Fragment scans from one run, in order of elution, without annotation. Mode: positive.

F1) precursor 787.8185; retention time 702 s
strong (>30%): 378.918 226.954
medium (5-30%): 784.695 709.374 598.896 515.881 443.911 430.913 363.919 362.923 336.930 329.157 294.938 250.105 243.940 158.970 130.159 106.955

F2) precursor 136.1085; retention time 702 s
strong (>30%): 121.089 120.080 106.064
medium (5-30%): 134.097 132.084 124.076 122.092 118.064 108.080 91.053
weak (<5%): 119.080 115.053 107.071 104.046 103.041 95.084 94.067 93.048

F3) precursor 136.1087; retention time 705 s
strong (>30%): 136.112 121.089 120.082
medium (5-30%): 134.097 123.092 122.093 119.091 119.070 118.068 107.072 106.066 92.954
weak (<5%): 124.072 117.056 108.073 104.053 93.061 92.056

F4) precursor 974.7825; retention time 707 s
strong (>30%): 702.850 634.885 566.878 498.899 430.909 362.926 226.948
medium (5-30%): 799.832 770.869 567.876 432.917 431.915 376.349 295.940 294.932 243.942 129.988 90.981

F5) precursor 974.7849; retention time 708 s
strong (>30%): 702.865 634.875 566.884 498.900 430.912 362.928 226.950 158.963
medium (5-30%): 839.838 770.847 567.889 500.921 431.913 406.954 363.925 294.933 239.087 216.919

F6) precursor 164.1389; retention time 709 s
strong (>30%): 135.105 134.097
medium (5-30%): 164.143 150.183 150.120 149.119 149.066 148.112 146.118 136.110 132.084 121.089 120.080 108.075 107.082 106.066 105.059 94.066

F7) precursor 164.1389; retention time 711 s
strong (>30%): 135.105 134.098
medium (5-30%): 164.140 149.120 148.113 146.100 146.076 136.108 135.133 132.080 121.086 120.082 119.073 118.066 115.056 93.071
weak (<5%): 147.086 131.071

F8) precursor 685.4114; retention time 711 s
strong (>30%): 430.920 226.952 218.921 217.933
medium (5-30%): 683.310 682.587 598.853 532.891 530.858 502.872 489.920 420.884 404.923 402.947 323.148 294.941 270.975 265.959

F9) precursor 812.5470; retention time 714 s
strong (>30%): 150.128
medium (5-30%): 404.918 362.926 336.929 265.963 226.955 151.131 134.096
weak (<5%): 540.891 472.894 430.916 268.953 201.962 200.952 158.963 152.132 150.995 118.063

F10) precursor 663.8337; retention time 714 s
strong (>30%): 607.386 552.334 551.326 495.270 352.904 336.936 226.951 158.964
medium (5-30%): 608.429 597.308 496.284 479.255 430.895 265.962 255.045 243.948 200.947 182.091

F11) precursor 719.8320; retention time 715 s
strong (>30%): 226.951
medium (5-30%): 685.427 675.827 663.434 607.391 490.853 472.895 447.920 402.946 399.287 379.928 362.929 310.922 267.110 265.968 244.973 242.925 200.953

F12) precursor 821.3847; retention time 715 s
strong (>30%): 686.430 685.434 226.950
medium (5-30%): 818.615 818.365 726.795 687.494 687.444 686.856 686.508 672.465 430.911 369.095 294.932 270.980 242.936 162.130 158.965

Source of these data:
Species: Acropora yongei
Mass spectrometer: maXis
This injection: material: coral tissue extract; method: C18 UPLC, positive ESI, maXis Q-TOF; extract: 70% methanol
Dataset: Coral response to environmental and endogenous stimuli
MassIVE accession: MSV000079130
